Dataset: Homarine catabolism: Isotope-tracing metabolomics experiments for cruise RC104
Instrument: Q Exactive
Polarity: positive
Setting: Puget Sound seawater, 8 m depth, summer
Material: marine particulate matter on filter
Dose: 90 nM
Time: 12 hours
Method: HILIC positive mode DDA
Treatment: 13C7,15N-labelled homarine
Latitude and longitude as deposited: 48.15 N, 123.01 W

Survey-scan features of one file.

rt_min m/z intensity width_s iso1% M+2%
2.01 278.1597 9.4e3 14 - -
2.01 372.2017 8.1e3 16 - -
2.04 245.1860 4.9e4 21 - -
2.04 248.1856 2.3e4 24 - -
2.04 220.1543 1.0e4 19 - -
2.04 171.1016 7.6e3 22 - -
2.06 289.2485 6.3e4 16 18 -
2.06 376.1965 2.4e4 21 - -
2.06 316.2118 2.0e4 46 - -
2.06 286.2011 1.0e4 15 - -
2.09 152.1281 3.9e4 19 - -
2.09 135.1016 2.9e4 22 - -
2.09 185.1173 2.6e4 27 - -
2.09 158.1176 2.6e4 40 - -
2.09 372.2744 2.4e4 47 - -
2.09 300.1805 1.6e4 33 - -
2.09 125.0963 1.5e4 40 - -
2.09 191.0915 1.1e4 18 - -
2.09 226.1285 9.8e3 12 - -
2.09 526.3374 9.1e3 15 - -
2.09 216.0962 8.8e3 13 - -
2.09 337.9680 7.2e3 12 - -
2.11 334.1859 3.3e4 22 - -
2.11 95.0496 2.0e4 61 - -
2.11 173.1285 1.9e4 22 - -
2.11 329.2434 1.6e4 10 - -
2.11 442.2283 1.6e4 17 - -
2.11 93.0704 1.6e4 59 - -
2.11 165.0911 1.4e4 61 - -
2.11 186.1489 1.3e4 19 - -
2.11 344.2584 1.1e4 19 - -
2.11 215.0887 1.1e4 24 - -
2.11 396.8014 1.1e4 22 - -
2.11 139.1117 9.0e3 19 - -
2.11 124.0952 7.0e3 9 - -
2.14 160.1332 3.4e4 19 - -
2.14 252.9905 2.8e4 24 - -
2.14 142.1227 2.5e4 39 - -
2.14 284.1855 1.3e4 12 - -
2.14 228.2322 1.1e4 18 - -
2.14 221.1172 9.6e3 7 - -
2.16 340.2594 7.0e4 19 - -
2.16 453.3436 2.9e4 23 - -
2.16 107.0706 2.8e4 24 - -
2.16 263.1424 2.3e4 15 - -
2.16 246.2063 2.2e4 23 - -
2.16 382.2071 1.4e4 9 - -
2.16 566.4278 1.3e4 24 - -
2.16 191.1391 1.3e4 12 - -
2.16 271.1176 1.1e4 12 - -
2.16 378.2121 1.0e4 18 - -
2.16 319.0545 9.5e3 18 - -
2.16 147.1129 9.5e3 12 - -
2.16 215.1278 8.5e3 13 - -
2.19 265.1546 2.2e4 18 - -
2.19 284.2065 2.2e4 18 - -
2.19 330.2426 1.2e4 17 - -
2.19 109.0764 1.1e4 58 - -
2.19 136.0216 9.9e3 31 - -
2.21 219.0569 3.7e4 13 - -
2.21 282.1546 3.5e4 21 - -
2.21 230.1751 2.8e4 10 - -
2.21 75.0560 1.0e4 25 - -
2.21 294.0170 9.2e3 18 - -
2.21 205.1912 8.6e3 13 - -
2.23 300.1652 6.3e4 13 - -
2.23 212.1643 3.2e4 12 - -
2.23 240.1958 2.8e4 18 - -
2.23 422.2021 2.3e4 18 - -
2.23 394.1708 2.2e4 15 - -
2.23 110.0968 1.3e4 21 - -
2.23 341.2628 1.1e4 13 - -
2.23 312.1805 9.1e3 10 - -
2.23 265.1646 9.1e3 9 - -
2.23 129.1388 8.7e3 21 - -
2.28 414.2850 2.5e4 15 - -
2.28 283.1387 2.5e4 13 - -
2.28 201.1598 1.6e4 21 - -
2.31 289.1281 5.9e4 9 - -
2.31 151.0866 2.8e4 25 - -
2.31 306.1910 2.4e4 20 - -
2.31 329.1204 2.1e4 9 - -
2.31 351.2165 2.0e4 15 - -
2.31 386.2019 2.0e4 10 - -
2.31 288.1804 1.4e4 39 - -
2.31 362.1809 1.3e4 19 - -
2.31 436.3421 1.2e4 28 - -
2.33 324.1652 4.7e4 11 - -
2.33 298.1397 1.6e4 11 - -
2.33 332.1703 1.2e4 11 - -
2.33 288.2896 9.5e3 19 - -
2.36 288.1440 4.1e4 8 - -
2.36 129.1024 2.2e4 24 - -
2.36 249.1268 2.0e4 6 - -
2.36 137.0710 1.9e4 31 - -
2.36 302.2072 1.9e4 11 - -
2.36 350.1808 1.3e4 16 - -
2.36 168.1020 9.2e3 27 - -
2.36 318.1547 9.2e3 12 - -
2.36 165.1387 8.9e3 20 - -
2.38 342.1757 6.0e4 6 - -
2.38 478.3163 5.5e4 6 23 -
2.38 438.2334 4.6e4 6 - -
2.38 124.0759 4.6e4 24 - -
2.38 211.0966 4.4e4 9 - -
2.38 198.1488 4.4e4 5 - -
2.38 217.1547 3.6e4 6 - -
2.38 216.1595 3.5e4 17 - -
2.38 274.1284 3.0e4 8 - -
2.38 344.2431 2.8e4 7 - -
2.38 428.2643 2.7e4 48 - -
2.38 444.2592 2.4e4 9 - -
2.38 359.2289 2.3e4 5 - -
2.38 358.2223 2.2e4 49 - -
2.38 310.1496 2.0e4 9 - -
2.38 362.2536 1.8e4 11 - -
2.38 269.0992 1.8e4 5 - -
2.38 430.2799 1.8e4 11 - -
2.38 222.1336 1.7e4 9 - -
2.38 343.1976 1.7e4 7 - -
2.38 317.1496 1.7e4 6 - -
2.38 258.1700 1.6e4 17 - -
2.38 182.1176 1.3e4 40 - -
2.38 247.1175 1.3e4 18 - -
2.38 195.1019 1.2e4 8 - -
2.38 373.2444 1.2e4 11 - -
2.38 146.1176 1.1e4 15 - -
2.38 136.0758 1.1e4 25 - -
2.38 338.1961 1.0e4 18 - -
2.38 306.1811 9.8e3 14 - -
2.38 147.0805 9.8e3 18 - -
2.38 340.2118 9.7e3 14 - -
2.38 231.0863 9.6e3 7 - -
2.40 426.1969 5.9e4 5 - -
2.40 196.1543 5.1e4 8 - -
2.40 264.1441 5.0e4 6 - -
2.40 370.1706 4.9e4 5 - -
2.40 203.0662 4.7e4 3 - -
2.40 485.3334 4.6e4 3 - -
2.40 295.1651 4.3e4 5 - -
2.40 211.1441 4.0e4 5 - -
2.40 382.1706 4.0e4 5 - -
2.40 308.2066 3.8e4 5 - -
2.40 410.2019 3.6e4 6 - -
2.40 281.1230 3.5e4 5 - -
2.40 358.2071 3.5e4 6 - -
2.40 229.1546 3.2e4 5 - -
2.40 232.1542 3.2e4 6 - -
2.40 294.1545 3.1e4 8 - -
2.40 365.1954 3.0e4 7 - -
2.40 326.1808 3.0e4 6 - -
2.40 244.1543 2.9e4 7 - -
2.40 450.2850 2.8e4 6 - -
2.40 274.1648 2.8e4 5 - -
2.40 322.1859 2.8e4 8 - -
2.40 211.1076 2.7e4 7 - -
2.40 436.2695 2.7e4 5 - -
2.40 386.2536 2.5e4 50 - -
2.40 402.2484 2.4e4 10 - -
2.40 400.2329 2.4e4 9 - -
2.40 246.1335 2.4e4 9 - -
2.40 374.2172 2.4e4 7 - -
2.40 416.2277 2.4e4 8 - -
2.40 139.0754 2.4e4 11 - -
2.40 184.1333 2.4e4 7 - -
2.40 114.0665 2.3e4 8 - -
2.40 354.1758 2.3e4 3 - -
2.40 287.2328 2.2e4 6 - -
2.40 272.1702 2.1e4 5 - -
2.40 120.0810 2.0e4 11 - -
2.40 218.1387 2.0e4 6 - -
2.40 306.1546 1.9e4 28 - -
2.40 180.1019 1.9e4 17 - -
2.40 442.2436 1.8e4 11 - -
2.40 246.1699 1.7e4 22 - -
2.40 228.1231 1.7e4 12 - -
2.40 316.1754 1.6e4 28 - -
2.40 415.1573 1.6e4 5 - -
2.40 408.2379 1.6e4 5 - -
2.40 243.1703 1.6e4 25 - -
2.40 386.2171 1.6e4 11 - -
2.40 169.0860 1.5e4 18 - -
2.40 344.2066 1.5e4 30 - -
2.40 318.1910 1.5e4 17 - -
2.40 112.0760 1.5e4 73 - -
2.40 181.0859 1.4e4 24 - -
2.40 132.0656 1.4e4 18 - -
2.40 290.2073 1.4e4 8 - -
2.40 276.1808 1.4e4 8 - -
2.40 346.1859 1.4e4 32 - -
2.40 254.1597 1.4e4 20 - -
2.40 126.0915 1.4e4 24 - -
2.40 454.2285 1.3e4 8 - -
2.40 370.2224 1.3e4 25 - -
2.40 356.2543 1.2e4 14 - -
2.40 418.2432 1.2e4 5 - -
2.40 86.0970 1.2e4 28 - -
2.40 272.1492 1.2e4 31 - -
2.40 330.1909 1.2e4 43 - -
2.40 414.2120 1.2e4 14 - -
2.40 245.1496 1.1e4 14 - -
2.40 184.0969 1.1e4 9 - -
2.40 200.1282 1.1e4 28 - -
2.40 199.1805 1.1e4 236 - -
2.40 216.1231 1.0e4 9 - -
2.40 141.0910 9.3e3 21 - -
2.40 372.2017 9.1e3 11 - -
2.40 240.1706 8.3e3 18 - -
2.42 312.2016 6.0e4 7 - -
2.42 203.1391 5.2e4 7 - -
2.42 199.0965 4.9e4 7 - -
2.42 156.1020 4.2e4 14 - -
2.42 126.0551 3.7e4 17 - -
2.42 273.0734 3.4e4 4 - -
2.42 278.1597 3.3e4 7 - -
2.42 314.1807 3.2e4 4 - -
2.42 60.0645 2.9e4 26 - -
2.42 83.0498 2.5e4 7 - -
2.42 166.0863 2.1e4 11 - -
2.42 127.0868 2.0e4 25 - -
2.42 204.1231 1.9e4 7 - -
2.42 154.0863 1.8e4 19 - -
2.42 152.0706 1.7e4 17 - -
2.42 206.1387 1.7e4 7 - -
2.42 186.1125 1.6e4 33 - -
2.42 144.1019 1.5e4 45 - -
2.42 145.0972 1.4e4 28 - -
2.42 128.0708 1.3e4 49 - -
2.42 128.1072 1.2e4 46 - -
2.42 360.2015 1.1e4 27 - -
2.44 84.0580 3.8e4 12 - -
2.44 372.2492 2.5e4 7 - -
2.44 125.0711 1.9e4 51 - -
2.44 161.0809 1.4e4 6 - -
2.44 166.0645 1.1e4 20 - -
2.44 417.1732 9.3e3 7 - -
2.46 242.2226 2.9e4 70 - -
2.46 315.3006 1.8e4 24 - -
2.46 142.0864 1.4e4 30 - -
2.46 172.0968 1.4e4 49 - -
2.46 198.1126 1.2e4 7 - -
2.46 329.1342 1.0e4 10 - -
2.46 122.0065 7.4e3 30 - -
2.46 170.1289 6.6e3 10 - -
2.49 142.0976 1.3e4 22 - -
2.49 111.0394 1.2e4 107 - -
2.51 137.9839 2.0e4 37 - -
2.51 279.0951 8.7e3 22 - -
2.51 215.0884 7.2e3 10 - -
2.54 298.0968 2.6e4 28 - -
2.54 408.2228 2.1e4 18 - -
2.54 380.1914 1.3e4 26 - -
2.54 106.9719 1.1e4 181 - -
2.54 160.9014 9.2e3 37 - -
2.54 226.2107 7.2e3 51 - -
2.54 151.0117 6.9e3 110 - -
2.56 144.9275 6.4e4 184 - -
2.56 212.0328 1.2e4 181 - -
2.56 162.9291 9.7e3 31 - -
2.56 102.1281 9.3e3 74 - -
2.56 258.1812 6.9e3 43 - -
2.58 256.0589 1.2e4 44 - -
2.58 157.1700 1.1e4 117 - -
2.58 124.0413 8.6e3 37 - -
2.58 225.0294 7.8e3 104 - -
2.58 140.0706 6.9e3 52 - -
2.58 193.0948 6.9e3 199 - -
2.58 186.9441 6.6e3 55 - -
2.61 162.9845 1.0e4 27 - -
2.61 215.0889 8.7e3 16 - -
2.61 165.0677 8.2e3 32 - -
2.61 341.0365 7.6e3 38 - -
2.61 120.9725 7.0e3 39 - -
2.63 139.0866 2.0e4 35 - -
2.63 141.0509 1.7e4 159 - -
2.63 228.1442 1.4e4 48 - -
2.63 140.0212 8.0e3 47 - -
2.63 213.0945 7.5e3 24 - -
2.63 296.0513 7.3e3 25 - -
2.66 165.0401 3.9e4 25 - -
2.66 175.0965 2.4e4 47 - -
2.66 89.0715 1.6e4 46 - -
2.66 302.1710 1.4e4 24 - -
2.66 157.0285 7.3e3 37 - -
2.68 110.0716 1.2e4 182 - -
2.68 202.9216 1.2e4 40 - -
2.68 234.9177 1.0e4 70 - -
2.71 62.9825 5.0e4 185 - -
2.71 113.0713 1.3e4 43 - -
2.71 225.1597 8.0e3 40 - -
2.71 146.0601 7.4e3 34 - -
2.71 166.9750 7.3e3 28 - -
2.73 79.0219 1.2e4 29 - -
2.73 148.0345 7.3e3 178 - -
2.76 168.9460 1.7e4 178 - -
2.78 147.9593 1.8e4 185 - -
2.81 227.1542 6.7e3 19 - -
2.83 181.1627 7.7e3 155 - -
2.85 124.0588 2.2e4 28 - -
2.85 210.1336 1.9e4 59 - -
2.85 182.0237 9.3e3 40 - -
2.88 147.9837 8.1e3 198 - -
2.93 124.0525 8.2e3 28 - -
2.96 367.3318 7.5e3 42 - -
2.96 124.0970 7.3e3 33 - -
2.96 131.0816 7.2e3 127 - -
2.98 118.0865 5.8e4 48 - -
2.98 258.1028 7.1e3 33 - -
3.00 181.1699 7.2e3 139 - -
3.03 97.0401 5.2e4 33 - -
3.03 126.0549 9.0e3 18 - -
3.03 184.9200 7.4e3 46 - -
3.08 167.0927 2.6e4 34 - -
3.08 121.0888 8.4e3 90 - -
3.10 69.0454 3.5e4 49 - -
3.10 149.0710 8.9e3 42 - -
3.16 166.9750 6.9e3 25 - -
3.18 166.0975 1.6e4 33 - -
3.18 148.0967 1.1e4 21 - -
3.18 166.0611 9.3e3 31 - -
3.18 216.0664 7.6e3 149 - -
3.20 208.0830 8.7e3 42 - -
3.25 292.1389 1.6e4 57 - -
3.25 264.1077 9.4e3 33 - -
3.25 399.3943 6.6e3 55 - -
3.28 237.1234 1.5e4 52 - -
3.28 153.1022 1.0e4 44 - -
3.28 192.1231 8.7e3 87 - -
3.28 475.2971 7.6e3 124 - -
3.31 141.9546 9.3e3 68 - -
3.35 126.0547 6.7e3 33 - -
3.38 295.1651 7.7e3 56 - -
3.38 140.0818 6.6e3 49 - -
3.43 249.1332 3.6e4 30 - -
3.45 148.0967 1.1e4 15 - -
3.45 237.1960 7.3e3 111 - -
3.48 258.2791 7.8e3 135 - -
3.50 82.0657 2.4e4 31 - -
3.50 134.0812 8.9e3 25 - -
3.55 142.0975 3.2e4 30 - -
3.58 74.0607 1.5e4 62 - -
3.58 215.0891 1.1e4 82 - -
3.60 203.1391 4.9e4 40 - -
3.63 179.9702 9.1e3 25 - -
3.63 301.1046 6.9e3 21 - -
3.65 227.1542 7.6e3 160 - -
3.65 225.1210 7.3e3 40 - -
3.65 240.2321 7.1e3 153 - -
3.67 111.0556 2.4e4 41 - -
3.67 148.0967 9.0e3 21 - -
3.67 278.2025 7.0e3 154 - -
3.70 253.1123 1.9e4 31 - -
3.70 141.0658 1.1e4 46 - -
3.70 342.1757 9.4e3 50 - -
3.70 219.1227 9.2e3 21 - -
3.72 156.1496 7.3e3 99 - -
3.77 217.1070 5.8e4 19 - -
3.77 246.0365 1.9e4 41 - -
3.77 96.0642 6.7e3 188 - -
3.80 399.3579 7.3e3 124 - -
3.82 155.0339 1.6e4 27 - -
3.82 160.0968 1.6e4 37 - -
3.85 253.1062 7.7e3 27 - -
3.87 75.0560 1.3e4 131 - -
3.87 162.9070 8.9e3 111 - -
3.89 98.0605 9.9e3 55 - -
3.94 145.0971 1.7e4 40 - -
3.94 334.3102 7.0e3 176 - -
3.97 168.0689 8.0e3 59 - -
3.97 125.0962 7.1e3 50 - -
3.97 109.0844 6.8e3 128 - -
3.97 148.0967 6.6e3 13 - -
3.99 233.1495 1.6e4 44 - -
3.99 124.1122 1.1e4 36 - -
3.99 281.1495 8.7e3 31 - -
3.99 270.1546 7.4e3 37 - -
3.99 316.2845 6.9e3 113 - -
4.02 279.0450 8.7e3 25 - -
4.02 166.9750 6.8e3 52 - -
4.04 170.1175 5.0e4 33 - -
4.04 93.0219 8.4e3 208 - -
4.07 188.1281 3.7e4 30 - -
4.07 233.1860 3.1e4 30 - -
4.07 229.1546 1.2e4 46 - -
4.07 184.8890 8.2e3 105 - -
4.09 140.0535 1.4e4 21 - -
4.09 118.1229 8.0e3 74 - -
4.12 240.1444 8.6e3 21 - -
4.17 223.1176 2.0e4 27 - -
4.24 205.1070 1.4e4 30 - -
4.24 210.0985 7.3e3 34 - -
4.27 213.1234 6.7e3 37 - -
4.29 112.0508 1.6e4 129 - -
4.29 204.0867 9.7e3 30 - -
4.29 250.1284 8.9e3 33 - -
4.29 199.1693 7.2e3 146 - -
4.29 304.2480 6.7e3 190 - -
4.36 372.2491 7.5e3 43 - -
4.41 127.0494 7.3e3 19 - -
4.41 194.0673 7.2e3 24 - -
